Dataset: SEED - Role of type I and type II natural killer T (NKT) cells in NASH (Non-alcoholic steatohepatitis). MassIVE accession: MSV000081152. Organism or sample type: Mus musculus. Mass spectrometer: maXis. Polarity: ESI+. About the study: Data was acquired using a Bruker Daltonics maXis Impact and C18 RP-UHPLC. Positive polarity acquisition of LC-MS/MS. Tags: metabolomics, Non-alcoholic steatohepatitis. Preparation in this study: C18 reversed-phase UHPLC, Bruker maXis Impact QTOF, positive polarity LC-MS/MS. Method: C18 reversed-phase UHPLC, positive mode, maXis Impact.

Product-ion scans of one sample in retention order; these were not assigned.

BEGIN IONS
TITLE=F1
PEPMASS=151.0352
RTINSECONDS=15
68.9830 26
70.9807 6
82.0154 16
86.9931 100
87.9934 13
88.9916 11
96.9911 5
100.0236 17
105.0034 97
106.0045 16
107.0013 16
110.0093 14
118.0349 16
123.0128 49
124.0192 5
125.0100 8
128.0189 49
129.0194 7
130.0150 7
138.9668 5
146.0290 33
147.0324 5
END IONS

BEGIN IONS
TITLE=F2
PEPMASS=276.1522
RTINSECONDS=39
84.0447 7
84.0820 15
86.0972 11
110.0701 10
136.0744 8
140.0390 7
145.0726 16
169.9327 8
176.0827 19
198.9310 13
213.9216 6
214.1442 14
216.9415 16
234.0085 16
234.9511 100
235.9493 9
236.9529 7
252.0211 39
252.9633 29
253.9664 6
270.0320 78
271.0337 9
END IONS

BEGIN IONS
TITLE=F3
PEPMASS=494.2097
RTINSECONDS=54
120.0814 8
127.0848 6
138.0551 11
144.0641 8
199.1070 29
231.0815 30
265.0340 6
287.2092 8
296.1123 8
331.1699 6
353.1689 10
377.1707 7
404.1761 6
422.1835 8
476.1936 8
477.1864 7
494.2098 100
END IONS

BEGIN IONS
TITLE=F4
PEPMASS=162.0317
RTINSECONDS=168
79.0550 3
89.0392 37
92.0513 5
95.0477 4
105.0542 4
106.0674 3
107.0480 9
110.0149 3
116.0259 7
116.0497 100
117.0555 19
119.0189 9
128.0241 19
128.0506 4
133.0524 12
134.0599 32
143.0357 4
144.0450 77
145.0505 28
146.0592 17
148.0067 6
148.0394 10
END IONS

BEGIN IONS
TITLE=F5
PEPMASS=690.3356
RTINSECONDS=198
116.0711 3
213.0908 4
213.1235 100
214.1264 12
301.1213 4
311.1052 6
326.2091 3
329.1192 13
347.1275 7
424.1917 4
442.2010 7
478.2223 3
END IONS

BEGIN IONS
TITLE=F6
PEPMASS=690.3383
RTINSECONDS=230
86.0973 6
116.0692 6
120.0807 6
129.1028 4
201.1220 5
213.0920 5
213.1238 100
214.1253 11
229.1157 5
283.1062 4
301.1276 5
310.1727 7
311.1068 5
326.2053 4
329.1182 15
343.1625 8
347.1301 6
394.1814 6
424.1873 5
442.2014 4
443.2092 4
687.2867 8
END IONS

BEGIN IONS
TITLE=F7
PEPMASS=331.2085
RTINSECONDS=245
105.0714 4
107.0477 3
119.0905 3
123.0425 5
130.0683 5
173.1163 2
202.0855 2
228.0683 2
255.1092 3
267.1015 3
271.0486 3
293.0910 2
301.0966 4
329.1935 11
331.2089 100
END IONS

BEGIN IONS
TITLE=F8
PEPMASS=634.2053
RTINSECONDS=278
86.0978 5
339.1306 6
462.2039 3
502.2564 4
520.2692 4
534.2174 6
536.2347 100
537.2392 37
538.2361 9
554.2485 13
END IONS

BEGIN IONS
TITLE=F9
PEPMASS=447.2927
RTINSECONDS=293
209.1296 2
211.1478 2
393.2828 1
445.2591 5
447.2926 100
END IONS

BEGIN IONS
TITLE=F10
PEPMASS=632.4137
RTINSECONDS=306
159.1160 16
161.1328 6
175.1476 6
195.1363 5
207.1353 4
337.2548 9
355.2631 100
356.2664 25
373.2740 29
374.2811 8
411.2188 6
419.2625 4
429.2282 14
431.2773 5
447.2412 43
448.2447 13
465.2528 63
466.2546 18
467.2592 6
483.2647 10
484.2674 4
632.4111 36
END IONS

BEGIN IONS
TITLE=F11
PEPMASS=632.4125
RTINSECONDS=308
81.0725 7
159.1149 6
161.1326 11
173.1297 6
175.1476 8
193.1196 7
255.2097 8
337.2553 8
338.2535 9
355.2636 100
356.2658 23
373.2717 47
374.2767 7
429.2295 14
447.2420 36
448.2396 12
465.2504 70
466.2565 18
481.2505 7
483.2586 13
536.2339 14
632.4131 23
END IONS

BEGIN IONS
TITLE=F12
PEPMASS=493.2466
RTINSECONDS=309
149.0958 3
255.1708 4
411.2210 7
429.2295 15
430.2357 6
447.2422 50
448.2447 13
449.2504 3
465.2531 100
466.2552 29
467.2568 6
483.2650 21
484.2647 6
END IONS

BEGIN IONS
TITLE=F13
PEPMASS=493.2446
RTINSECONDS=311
159.1180 8
161.1341 8
184.0744 7
355.2632 6
411.2217 11
429.2294 21
430.2334 6
431.2754 16
445.2276 11
447.2425 64
448.2453 16
449.2528 6
463.2378 22
465.2517 100
466.2548 26
467.2561 8
473.3035 7
481.2510 36
482.2554 9
483.2608 27
484.2635 12
491.2979 9
END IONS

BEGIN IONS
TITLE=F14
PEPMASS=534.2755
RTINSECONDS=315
411.2258 5
429.2287 11
447.2419 56
448.2485 17
463.2368 5
464.2423 3
465.2528 100
466.2570 27
467.2587 6
481.2487 11
483.2631 53
484.2677 12
493.2444 5
511.2560 24
512.2622 8
531.3605 4
532.3605 3
END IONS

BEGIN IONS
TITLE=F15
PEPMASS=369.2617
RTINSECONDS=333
58.9632 8
239.1772 9
329.8844 5
355.2648 6
369.2615 100
END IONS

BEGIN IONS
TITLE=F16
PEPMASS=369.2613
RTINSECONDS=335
276.4794 12
288.4856 10
297.4833 18
297.9992 6
298.4860 9
311.9422 6
317.4939 9
327.5031 6
369.2601 100
END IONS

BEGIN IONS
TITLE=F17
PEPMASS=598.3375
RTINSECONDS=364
142.9369 3
146.0567 4
162.0548 100
163.0590 8
173.1347 3
190.0500 57
191.0525 7
208.0597 99
209.0648 13
209.1363 3
213.1617 4
245.1528 5
337.2500 6
355.2633 71
356.2658 23
357.2701 4
462.2635 3
529.3305 6
547.3219 5
577.3384 11
595.3508 4
596.3705 4
END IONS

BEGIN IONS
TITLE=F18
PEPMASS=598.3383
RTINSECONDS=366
142.9352 4
162.0547 100
163.0575 7
190.0502 36
191.0515 7
199.1496 4
207.0061 3
208.0603 75
209.0630 12
227.1740 4
245.1544 5
319.2426 3
355.2214 3
355.2636 52
356.2631 20
462.2686 4
511.3052 4
529.3174 9
547.3329 5
575.3209 9
577.3292 7
595.3552 5
END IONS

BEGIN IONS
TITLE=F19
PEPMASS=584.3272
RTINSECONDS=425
144.0657 4
307.1249 4
325.1286 11
339.1477 3
343.1462 7
353.1278 5
469.2959 4
479.2762 3
497.2919 29
498.2965 9
499.3134 4
515.3049 100
516.3083 35
517.3081 7
518.3052 5
533.3140 64
534.3213 16
535.3281 6
543.2977 4
558.0150 4
559.3209 4
561.3073 10
END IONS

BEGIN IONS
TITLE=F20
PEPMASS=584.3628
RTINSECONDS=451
513.2896 5
531.2984 10
532.3016 3
543.3367 4
549.3066 7
550.3135 3
559.2994 13
560.3041 3
561.3474 100
562.3500 39
563.3527 7
579.3574 44
580.3600 15
581.3601 3
END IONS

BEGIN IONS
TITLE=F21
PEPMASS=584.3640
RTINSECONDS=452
279.2315 3
531.2973 6
543.3358 4
549.3096 5
559.2993 6
561.3463 100
562.3511 34
563.3519 8
579.3561 42
580.3575 16
END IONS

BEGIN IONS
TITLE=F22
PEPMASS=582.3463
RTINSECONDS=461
541.3237 9
558.0114 6
559.3317 100
560.3331 33
561.3445 12
563.3221 4
577.3436 51
578.3417 12
579.3441 8
END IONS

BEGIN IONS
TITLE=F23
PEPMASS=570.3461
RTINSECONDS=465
529.3188 9
530.3245 4
545.3151 14
546.3246 5
547.3315 100
548.3317 27
549.3420 8
563.3204 5
565.3432 28
566.3470 15
END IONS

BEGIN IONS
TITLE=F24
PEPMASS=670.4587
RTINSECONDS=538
670.4584 100
670.9579 64
END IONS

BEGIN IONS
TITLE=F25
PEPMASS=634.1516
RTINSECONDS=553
91.0583 6
224.0641 8
225.0597 10
226.9515 8
300.0661 9
301.0592 7
322.8572 6
355.0703 7
356.0777 9
357.0652 12
358.0675 16
373.0964 7
632.4347 6
634.1541 100
END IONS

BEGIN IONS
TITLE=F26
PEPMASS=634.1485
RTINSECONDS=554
87.0474 8
223.0612 19
226.9548 8
286.0077 8
301.0606 9
355.0672 10
356.0660 11
357.0743 10
358.0657 18
372.0996 11
374.1077 10
631.4409 11
634.1509 100
END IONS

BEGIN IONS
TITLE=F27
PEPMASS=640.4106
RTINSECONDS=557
87.0457 22
640.4082 100
END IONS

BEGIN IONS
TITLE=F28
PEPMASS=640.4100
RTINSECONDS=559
87.0442 16
617.9011 5
640.4105 100
END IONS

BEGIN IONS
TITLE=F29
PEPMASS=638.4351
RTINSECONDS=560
87.0448 100
617.9062 36
END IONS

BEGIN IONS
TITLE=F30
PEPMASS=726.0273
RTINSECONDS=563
117.0890 73
175.1318 100
621.4325 71
END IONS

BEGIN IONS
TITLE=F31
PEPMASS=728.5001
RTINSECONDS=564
117.0876 7
186.1262 4
233.1750 4
728.4993 100
END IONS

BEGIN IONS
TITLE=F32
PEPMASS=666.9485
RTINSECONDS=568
87.0435 100
203.1291 44
646.4296 40
646.9414 41
END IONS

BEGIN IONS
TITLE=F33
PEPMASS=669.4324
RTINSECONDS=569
87.0441 20
646.4173 3
646.9324 3
669.4312 100
END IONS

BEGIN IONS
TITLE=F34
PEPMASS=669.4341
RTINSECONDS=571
87.0446 18
647.4329 4
669.4313 100
END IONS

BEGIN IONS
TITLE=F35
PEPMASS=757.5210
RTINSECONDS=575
117.0899 9
175.1313 8
186.1243 6
215.1452 6
331.2073 6
389.2502 8
447.2996 6
757.5189 100
END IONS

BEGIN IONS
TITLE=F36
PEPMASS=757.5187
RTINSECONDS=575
117.0930 9
233.1747 4
447.2914 6
757.5215 100
END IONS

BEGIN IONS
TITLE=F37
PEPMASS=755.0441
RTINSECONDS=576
117.0927 67
175.1351 100
447.2901 71
505.3515 70
END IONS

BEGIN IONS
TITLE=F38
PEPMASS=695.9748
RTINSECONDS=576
87.0445 100
203.1264 39
693.4476 28
END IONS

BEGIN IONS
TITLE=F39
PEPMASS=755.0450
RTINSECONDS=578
117.0909 100
175.1338 69
233.1744 45
389.2547 50
447.3069 41
END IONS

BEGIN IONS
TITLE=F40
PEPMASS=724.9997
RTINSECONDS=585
87.0453 100
200.1189 27
203.1281 21
END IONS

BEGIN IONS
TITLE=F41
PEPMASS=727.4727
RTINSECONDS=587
87.0448 16
203.1281 4
229.1399 3
261.1734 3
417.2387 2
475.2873 3
704.4693 7
704.9683 3
724.8149 7
725.1533 4
725.4855 7
725.8304 3
727.4746 100
END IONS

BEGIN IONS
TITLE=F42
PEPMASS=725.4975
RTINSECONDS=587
87.0445 100
203.1287 25
261.1691 18
533.3320 16
704.4695 19
707.4544 11
END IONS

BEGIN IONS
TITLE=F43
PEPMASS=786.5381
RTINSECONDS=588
99.0798 6
117.0917 8
175.1319 6
233.1727 4
291.2183 4
447.2926 4
505.3382 5
563.3740 5
679.4645 4
786.5400 100
END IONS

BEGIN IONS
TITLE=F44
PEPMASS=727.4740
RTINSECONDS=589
87.0447 9
203.1287 5
261.1702 3
417.2441 2
704.4782 4
704.9759 4
707.4576 2
724.8226 5
725.1509 8
725.4896 4
725.8323 5
727.4725 100
END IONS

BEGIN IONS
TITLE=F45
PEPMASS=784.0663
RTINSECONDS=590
117.0906 52
175.1334 94
184.0696 62
186.1232 80
389.2624 59
447.2924 66
505.3394 100
621.4259 80
679.4635 68
END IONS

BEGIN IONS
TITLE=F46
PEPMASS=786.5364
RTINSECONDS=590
81.0323 4
117.0900 7
175.1307 4
186.1230 5
313.1992 3
331.2068 5
389.2543 5
505.3308 6
786.5417 100
END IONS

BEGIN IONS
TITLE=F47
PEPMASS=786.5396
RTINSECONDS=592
117.0923 5
175.1316 8
186.1266 5
621.4207 5
786.5408 100
END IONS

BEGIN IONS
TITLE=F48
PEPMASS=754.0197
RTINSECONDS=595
87.0436 100
117.0921 18
200.1201 20
203.1287 26
751.5192 18
END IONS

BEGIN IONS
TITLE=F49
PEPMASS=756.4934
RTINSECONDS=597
87.0434 18
200.1209 3
203.1292 5
341.2006 2
756.4935 100
END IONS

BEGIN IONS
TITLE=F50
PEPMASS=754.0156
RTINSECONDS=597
87.0450 100
145.0873 21
200.1197 21
203.1274 47
359.1989 19
733.4875 28
752.5115 18
END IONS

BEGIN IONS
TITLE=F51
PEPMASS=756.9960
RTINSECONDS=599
87.0445 17
200.1213 6
203.1258 7
261.1664 3
417.2515 5
475.2936 3
733.4900 4
733.9912 6
756.9949 100
END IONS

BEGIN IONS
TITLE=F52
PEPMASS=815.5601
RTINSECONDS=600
117.0927 5
175.1336 8
186.1236 5
233.1734 5
389.2492 3
447.2965 5
563.3624 3
622.4221 4
815.5613 100
END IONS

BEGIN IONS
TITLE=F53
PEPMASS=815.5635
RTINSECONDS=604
87.0448 3
99.0794 4
117.0907 6
157.1039 4
175.1310 4
186.1241 4
244.1618 3
447.2874 3
505.3287 4
563.3836 3
621.4045 5
679.4531 7
737.5031 4
738.5083 4
815.5628 100
END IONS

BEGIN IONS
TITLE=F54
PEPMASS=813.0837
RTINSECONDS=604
117.0905 100
157.1022 42
186.1228 48
233.1784 31
447.2971 44
621.4188 45
679.4625 26
END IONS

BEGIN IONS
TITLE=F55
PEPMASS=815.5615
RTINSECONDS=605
115.0760 4
117.0884 5
175.1299 6
186.1241 7
206.1400 4
389.2508 4
505.3270 7
563.3781 4
621.4130 5
679.4627 5
795.5505 3
815.5577 100
END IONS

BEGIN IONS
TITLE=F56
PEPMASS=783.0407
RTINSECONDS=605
87.0452 100
200.1222 26
203.1264 58
END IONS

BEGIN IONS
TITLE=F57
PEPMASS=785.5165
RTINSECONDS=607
87.0445 23
184.0736 3
200.1215 4
203.1248 6
261.1644 4
417.2390 3
785.5134 100
END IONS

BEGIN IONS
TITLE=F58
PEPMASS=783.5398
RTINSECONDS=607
87.0440 100
88.0472 16
117.0905 27
145.0868 22
175.1334 17
200.1201 25
203.1299 43
261.1702 21
END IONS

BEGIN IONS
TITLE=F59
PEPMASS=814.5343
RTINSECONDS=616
87.0449 21
203.1272 4
229.1408 2
261.1689 4
359.2169 2
417.2488 3
475.2880 3
765.5009 3
812.0731 2
814.5361 100
END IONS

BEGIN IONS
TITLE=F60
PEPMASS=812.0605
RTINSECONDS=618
87.0443 100
88.0454 11
117.0900 18
145.0816 10
200.1166 14
203.1264 27
204.1250 12
261.1710 10
399.2389 11
417.2484 12
418.2471 11
812.0527 16
END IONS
